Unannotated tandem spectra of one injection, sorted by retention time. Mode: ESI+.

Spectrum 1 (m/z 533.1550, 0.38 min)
mz[362.0956]=100|mz[272.0648]=53|mz[191.0381]=46|mz[353.0910]=36|mz[281.0685]=33|mz[263.0608]=28
mz[200.0437]=25|mz[182.0319]=14|mz[279.0373]=12|mz[321.0495]=9

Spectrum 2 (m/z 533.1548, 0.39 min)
mz[362.0959]=100|mz[353.0913]=41|mz[272.0630]=38|mz[191.0378]=37|mz[281.0695]=24|mz[263.0595]=21
mz[200.0437]=18|mz[321.0523]=14|mz[182.0340]=13|mz[344.0869]=13

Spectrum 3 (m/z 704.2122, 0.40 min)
mz[365.1049]=100|mz[362.0959]=36|mz[163.0597]=14|mz[366.1082]=6|mz[353.0902]=6|mz[325.1144]=5
mz[145.0495]=4|mz[272.0659]=3|mz[363.0993]=3|mz[281.0691]=2

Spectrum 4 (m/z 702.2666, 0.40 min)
mz[362.0962]=100|mz[163.0591]=33|mz[325.1116]=16|mz[353.0908]=15|mz[365.1049]=12|mz[145.0492]=11
mz[272.0655]=8|mz[281.0692]=7|mz[363.0983]=7|mz[343.1254]=4

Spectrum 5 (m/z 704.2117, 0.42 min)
mz[365.1049]=100|mz[362.0959]=34|mz[163.0592]=12|mz[353.0903]=6|mz[366.1082]=5|mz[325.1121]=5
mz[145.0486]=4|mz[363.0998]=4|mz[272.0652]=3|mz[204.0852]=2

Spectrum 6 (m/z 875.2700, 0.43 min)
mz[362.0961]=100|mz[533.1546]=11|mz[363.0980]=9|mz[533.6550]=5|mz[353.0905]=3

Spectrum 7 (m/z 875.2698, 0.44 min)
mz[362.0959]=100|mz[533.1523]=14|mz[363.0997]=7|mz[353.0903]=5|mz[533.6516]=4|mz[534.1550]=3

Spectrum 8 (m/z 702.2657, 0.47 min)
mz[362.0960]=100|mz[163.0597]=37|mz[353.0918]=16|mz[325.1134]=14|mz[145.0484]=13|mz[365.1050]=12
mz[272.0641]=9|mz[281.0679]=7|mz[363.0982]=5|mz[343.1215]=4

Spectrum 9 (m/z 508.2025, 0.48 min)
mz[120.0804]=100|mz[166.0856]=90|mz[365.1028]=32|mz[149.0600]=10|mz[163.0598]=8|mz[272.0620]=6
mz[167.0841]=6|mz[121.0821]=6|mz[337.0980]=5|mz[353.0857]=4

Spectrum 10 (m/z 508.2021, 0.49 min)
mz[120.0799]=100|mz[166.0851]=59|mz[365.1048]=16|mz[121.0826]=14|mz[163.0588]=5|mz[261.0227]=5
mz[145.0496]=5|mz[279.0428]=4|mz[182.0369]=3|mz[166.1165]=3

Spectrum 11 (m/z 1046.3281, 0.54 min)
mz[362.0966]=100|mz[533.1551]=48|mz[533.6564]=15|mz[365.1050]=14|mz[363.0974]=11|mz[534.1517]=7
mz[325.1168]=6|mz[343.1214]=5|mz[163.0588]=4|mz[534.6570]=4

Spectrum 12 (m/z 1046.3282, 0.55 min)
mz[362.0976]=100|mz[533.1553]=37|mz[365.1062]=16|mz[533.6556]=14|mz[534.1563]=7|mz[363.0974]=6
mz[325.1137]=5|mz[163.0614]=4|mz[343.1206]=3|mz[364.0901]=3

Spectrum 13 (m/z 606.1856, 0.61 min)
mz[362.0982]=100|mz[353.0916]=56|mz[435.1306]=51|mz[264.0646]=29|mz[281.0632]=23|mz[321.0512]=22
mz[363.0981]=21|mz[191.0441]=18|mz[272.0668]=18|mz[279.0376]=14

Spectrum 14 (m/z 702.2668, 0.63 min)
mz[362.0965]=100|mz[163.0597]=42|mz[353.0908]=21|mz[145.0485]=15|mz[325.1134]=13|mz[272.0645]=10
mz[365.1062]=9|mz[281.0688]=8|mz[343.1232]=5|mz[263.0598]=5

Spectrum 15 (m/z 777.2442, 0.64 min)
mz[435.1254]=100|mz[362.0962]=94|mz[397.0409]=19|mz[277.0001]=17|mz[353.0951]=16|mz[433.0254]=14
mz[364.0912]=10|mz[398.0426]=9|mz[337.0293]=9|mz[435.0135]=7

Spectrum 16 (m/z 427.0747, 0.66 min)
mz[279.0395]=100|mz[261.0264]=58|mz[158.9954]=23|mz[237.0272]=13|mz[189.0094]=12|mz[231.0181]=11
mz[185.0116]=10|mz[219.0192]=10|mz[170.9979]=10|mz[321.0471]=9

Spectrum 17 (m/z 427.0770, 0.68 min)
mz[279.0384]=100|mz[261.0275]=44|mz[170.9958]=31|mz[219.0194]=30|mz[237.0276]=24|mz[280.0413]=22
mz[201.0061]=16|mz[158.9954]=13|mz[177.0044]=10|mz[321.0443]=10

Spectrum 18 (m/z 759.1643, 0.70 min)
mz[483.1008]=100|mz[321.0498]=55|mz[435.0524]=55|mz[603.1410]=46|mz[279.0396]=42|mz[417.0492]=32
mz[437.0542]=26|mz[484.1026]=19|mz[261.0243]=12|mz[322.0523]=11

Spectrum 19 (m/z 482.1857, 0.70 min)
mz[140.0681]=100|mz[261.0302]=18|mz[191.0380]=13|mz[237.0247]=11|mz[219.0210]=9|mz[194.0379]=8
mz[301.9512]=8|mz[191.0687]=8|mz[191.9708]=8|mz[210.9963]=7

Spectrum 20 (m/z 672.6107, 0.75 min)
mz[362.0960]=100|mz[353.0894]=57|mz[281.0687]=44|mz[263.0565]=28|mz[261.0289]=25|mz[272.0646]=20
mz[200.0431]=18|mz[191.0374]=18|mz[363.0941]=15|mz[622.0364]=15

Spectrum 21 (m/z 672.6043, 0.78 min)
mz[362.0959]=100|mz[272.0658]=40|mz[353.0917]=25|mz[200.0438]=23|mz[279.0381]=19|mz[263.0567]=17
mz[242.0501]=14|mz[321.0512]=14|mz[344.0894]=11|mz[363.0926]=11

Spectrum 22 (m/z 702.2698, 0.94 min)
mz[362.0949]=100|mz[163.0616]=37|mz[365.1051]=23|mz[325.1094]=17|mz[272.0664]=15|mz[343.1220]=12
mz[353.0904]=10|mz[182.0387]=8|mz[145.0646]=7|mz[281.0678]=7

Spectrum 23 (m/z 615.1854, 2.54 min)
mz[337.1044]=100|mz[301.0731]=29|mz[338.1045]=18|mz[279.0882]=6|mz[320.9898]=4|mz[467.0541]=4
mz[468.1182]=3|mz[276.0908]=3|mz[339.1067]=3|mz[421.9285]=3

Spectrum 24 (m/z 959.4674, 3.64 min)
mz[286.1743]=100|mz[211.1448]=39|mz[183.1486]=16|mz[858.4141]=11|mz[385.2357]=10|mz[143.1172]=10
mz[288.1741]=9|mz[628.2378]=9|mz[553.4409]=9|mz[627.4385]=9

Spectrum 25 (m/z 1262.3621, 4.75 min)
mz[1072.0641]=100|mz[226.1173]=99|mz[211.1452]=87|mz[410.2356]=80|mz[1071.5546]=76|mz[268.1682]=73
mz[1072.5659]=64|mz[367.2339]=60|mz[973.5005]=54|mz[578.2929]=50

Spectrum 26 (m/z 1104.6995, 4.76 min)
mz[226.1176]=100|mz[211.1430]=48|mz[1071.5598]=46|mz[1072.5626]=37|mz[233.1277]=36|mz[183.1485]=36
mz[340.1725]=36|mz[1072.0618]=36|mz[473.2422]=35|mz[973.5014]=28

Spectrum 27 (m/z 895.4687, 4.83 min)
mz[226.1178]=100|mz[183.1486]=53|mz[410.2390]=49|mz[233.1265]=45|mz[211.1430]=43|mz[245.1292]=40
mz[584.3054]=37|mz[318.1429]=35|mz[217.1315]=35|mz[268.1637]=27

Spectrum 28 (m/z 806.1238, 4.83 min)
mz[226.1189]=100|mz[183.1482]=62|mz[198.1255]=52|mz[211.1424]=34|mz[169.0952]=33|mz[217.1362]=32
mz[244.1660]=32|mz[473.2359]=31|mz[136.0750]=29|mz[268.1649]=29

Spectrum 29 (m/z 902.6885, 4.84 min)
mz[226.1189]=100|mz[183.1481]=31|mz[211.1397]=25|mz[169.0943]=24|mz[410.2365]=24|mz[244.1651]=23
mz[566.3307]=22|mz[453.2458]=21|mz[340.1777]=20|mz[473.2382]=18

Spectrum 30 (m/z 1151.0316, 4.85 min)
mz[226.1176]=100|mz[211.1439]=53|mz[584.3080]=49|mz[410.2380]=43|mz[268.1635]=42|mz[578.2939]=39
mz[473.2377]=36|mz[183.1467]=35|mz[245.1288]=35|mz[367.2334]=34

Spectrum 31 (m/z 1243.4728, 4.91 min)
mz[226.1186]=100|mz[410.2393]=71|mz[268.1651]=63|mz[211.1436]=58|mz[340.1630]=46|mz[584.3071]=43
mz[1167.6069]=42|mz[437.2186]=42|mz[465.2110]=41|mz[473.2399]=41

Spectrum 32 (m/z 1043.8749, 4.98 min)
mz[226.1165]=100|mz[183.1468]=47|mz[323.1709]=46|mz[211.1431]=44|mz[511.2822]=37|mz[138.0529]=36
mz[204.0842]=35|mz[598.3024]=31|mz[366.1359]=30|mz[624.3660]=27

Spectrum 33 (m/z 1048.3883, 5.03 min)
mz[226.1175]=100|mz[183.1480]=64|mz[211.1434]=38|mz[354.1742]=34|mz[323.1707]=30|mz[436.2505]=29
mz[552.3130]=29|mz[511.2917]=28|mz[697.3711]=27|mz[624.3677]=25

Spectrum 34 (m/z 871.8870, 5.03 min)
mz[226.1165]=100|mz[211.1403]=48|mz[198.1232]=41|mz[183.1488]=37|mz[245.1297]=32|mz[354.1734]=26
mz[436.2536]=25|mz[101.0697]=25|mz[110.0712]=21|mz[136.0744]=21

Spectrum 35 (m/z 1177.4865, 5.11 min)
mz[226.1170]=100|mz[341.1804]=37|mz[183.1473]=36|mz[211.1437]=36|mz[436.2547]=31|mz[339.2069]=23
mz[198.1235]=22|mz[507.2234]=19|mz[624.3655]=18|mz[226.1561]=17

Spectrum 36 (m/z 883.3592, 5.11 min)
mz[226.1182]=100|mz[183.1492]=39|mz[211.1426]=38|mz[323.1699]=26|mz[507.2243]=25|mz[245.1278]=20
mz[198.1230]=20|mz[268.1645]=18|mz[339.2030]=18|mz[436.2568]=18

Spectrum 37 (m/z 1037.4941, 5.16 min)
mz[226.1186]=100|mz[183.1496]=65|mz[211.1424]=52|mz[323.1728]=29|mz[453.2430]=26|mz[367.2337]=23
mz[245.1296]=22|mz[410.2473]=22|mz[169.1341]=21|mz[198.1221]=21

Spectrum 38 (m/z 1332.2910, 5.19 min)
mz[226.1207]=100|mz[286.1390]=91|mz[381.2119]=75|mz[268.1285]=54|mz[511.2845]=45|mz[399.2229]=44
mz[436.2573]=41|mz[323.1707]=40|mz[353.2183]=37|mz[507.2192]=32

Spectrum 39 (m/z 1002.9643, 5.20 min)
mz[226.1168]=100|mz[268.1267]=95|mz[183.1489]=79|mz[211.1442]=75|mz[286.1378]=46|mz[323.1708]=42
mz[436.2576]=39|mz[507.2196]=36|mz[399.2178]=35|mz[257.1216]=32

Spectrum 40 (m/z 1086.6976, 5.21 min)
mz[226.1181]=100|mz[268.1301]=66|mz[183.1477]=60|mz[286.1383]=59|mz[211.1441]=50|mz[381.2138]=50
mz[436.2542]=41|mz[323.1685]=40|mz[399.2220]=39|mz[624.3650]=37

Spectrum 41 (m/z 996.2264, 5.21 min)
mz[226.1174]=100|mz[183.1484]=58|mz[211.1430]=54|mz[268.1285]=43|mz[286.1402]=42|mz[436.2555]=36
mz[354.1758]=32|mz[381.2133]=32|mz[624.3676]=31|mz[399.2230]=29

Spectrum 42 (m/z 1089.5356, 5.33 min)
mz[226.1177]=100|mz[268.1268]=59|mz[183.1479]=59|mz[286.1379]=56|mz[436.2527]=51|mz[211.1478]=46
mz[354.1732]=42|mz[624.3678]=34|mz[169.1308]=33|mz[381.2153]=32

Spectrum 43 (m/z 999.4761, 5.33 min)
mz[226.1171]=100|mz[183.1517]=54|mz[268.1270]=33|mz[211.1445]=27|mz[286.1390]=22|mz[323.1725]=21
mz[355.1894]=19|mz[470.2440]=18|mz[436.2561]=18|mz[280.1625]=18

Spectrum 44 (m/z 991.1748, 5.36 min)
mz[226.1171]=100|mz[183.1486]=54|mz[211.1442]=44|mz[198.1229]=27|mz[436.2544]=27|mz[753.4448]=23
mz[115.0852]=22|mz[640.3729]=22|mz[453.2435]=20|mz[323.1756]=19

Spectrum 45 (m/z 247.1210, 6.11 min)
mz[247.1195]=100|mz[229.1124]=26|mz[132.0110]=20|mz[124.0908]=20|mz[150.9762]=18|mz[102.9489]=18
mz[189.1108]=17|mz[163.0296]=17|mz[211.0988]=17|mz[180.9806]=16

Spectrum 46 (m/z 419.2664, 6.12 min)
mz[265.1321]=100|mz[247.1211]=75|mz[211.0991]=20|mz[283.1418]=15|mz[229.1119]=15|mz[266.1358]=10
mz[248.1282]=4|mz[230.1123]=3|mz[288.1560]=3|mz[84.9601]=3

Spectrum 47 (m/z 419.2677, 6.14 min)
mz[265.1317]=100|mz[247.1212]=56|mz[266.1331]=20|mz[229.1101]=13|mz[339.2199]=12|mz[98.9756]=9
mz[283.1293]=8|mz[417.2522]=7|mz[368.7488]=7|mz[158.9302]=7

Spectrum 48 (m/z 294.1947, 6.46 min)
mz[275.1524]=100|mz[149.0105]=52|mz[167.0226]=42|mz[257.1491]=24|mz[130.9991]=20|mz[95.0872]=16
mz[276.1632]=13|mz[239.1337]=12|mz[185.0293]=11|mz[165.1595]=10

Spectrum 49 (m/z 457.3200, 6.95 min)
mz[275.1526]=100|mz[293.1639]=45|mz[257.1429]=24|mz[276.1569]=13|mz[239.1303]=12|mz[277.1849]=6
mz[294.1664]=4|mz[311.1735]=3|mz[277.1580]=3|mz[258.1445]=2

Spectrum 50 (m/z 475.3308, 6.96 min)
mz[275.1534]=100|mz[293.1629]=48|mz[257.1422]=22|mz[239.1304]=13|mz[276.1588]=12|mz[311.1758]=10
mz[294.1674]=8|mz[277.1536]=3

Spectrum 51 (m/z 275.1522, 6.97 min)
mz[275.1527]=100|mz[257.1413]=27|mz[239.1324]=16|mz[240.1309]=3|mz[258.1524]=2|mz[205.0422]=2
mz[110.9738]=2|mz[171.0377]=2|mz[199.0662]=2|mz[84.9586]=2

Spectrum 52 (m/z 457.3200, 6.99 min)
mz[275.1528]=100|mz[293.1624]=45|mz[257.1414]=17|mz[239.1323]=13|mz[276.1548]=13|mz[311.1731]=7
mz[277.1865]=7|mz[294.1667]=5|mz[275.2007]=3|mz[278.1872]=3

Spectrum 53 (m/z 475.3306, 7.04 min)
mz[275.1526]=100|mz[293.1605]=46|mz[257.1422]=22|mz[311.1698]=14|mz[239.1412]=10|mz[276.1526]=10
mz[294.1617]=6|mz[279.0339]=6|mz[93.0718]=5|mz[177.0398]=5

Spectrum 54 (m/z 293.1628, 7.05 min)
mz[275.1527]=100|mz[293.1630]=35|mz[257.1448]=21|mz[239.1320]=21|mz[276.1540]=14|mz[258.1492]=10
mz[205.0740]=4|mz[155.0824]=3|mz[245.0990]=3|mz[172.9494]=3

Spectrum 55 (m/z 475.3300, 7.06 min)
mz[275.1518]=100|mz[293.1636]=41|mz[257.1393]=30|mz[294.1685]=11|mz[239.1314]=6|mz[347.0879]=6
mz[258.1392]=5|mz[353.0333]=5|mz[359.0326]=5|mz[173.1338]=5

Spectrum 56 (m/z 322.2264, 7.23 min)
mz[303.1833]=100|mz[167.0217]=34|mz[285.1734]=24|mz[149.0132]=21|mz[223.0477]=18|mz[267.1602]=16
mz[304.1871]=10|mz[131.0044]=6|mz[286.1781]=5|mz[95.0880]=5

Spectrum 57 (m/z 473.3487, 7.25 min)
mz[303.1835]=100|mz[359.2085]=48|mz[223.0499]=42|mz[473.3450]=40|mz[285.1728]=29|mz[377.2155]=27
mz[149.0120]=26|mz[167.0249]=24|mz[112.0273]=24|mz[321.1965]=18

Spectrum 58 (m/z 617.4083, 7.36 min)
mz[315.1615]=100|mz[333.1732]=38|mz[540.0083]=13|mz[303.1825]=10|mz[334.1667]=10|mz[316.1663]=10
mz[558.0140]=9|mz[337.0988]=5|mz[366.7187]=5|mz[198.0072]=5

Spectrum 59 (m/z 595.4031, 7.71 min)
mz[335.1893]=100|mz[317.1790]=71|mz[336.1936]=19|mz[318.1821]=11|mz[337.1989]=3|mz[301.2011]=2
mz[353.2002]=2

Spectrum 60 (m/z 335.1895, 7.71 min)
mz[335.1903]=100|mz[317.1776]=78|mz[189.0063]=20|mz[318.1816]=13|mz[130.9986]=12|mz[153.9919]=12
mz[154.9974]=11|mz[185.0122]=10|mz[174.9872]=10|mz[149.0071]=9

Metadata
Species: Homo sapiens
Mass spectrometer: maXis
Method: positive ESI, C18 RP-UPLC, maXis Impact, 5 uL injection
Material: breast milk
Extract: methanol-water (4:1)
Clinical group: healthy
Tags: breast milk, GNPS, SEED CMI
Accession: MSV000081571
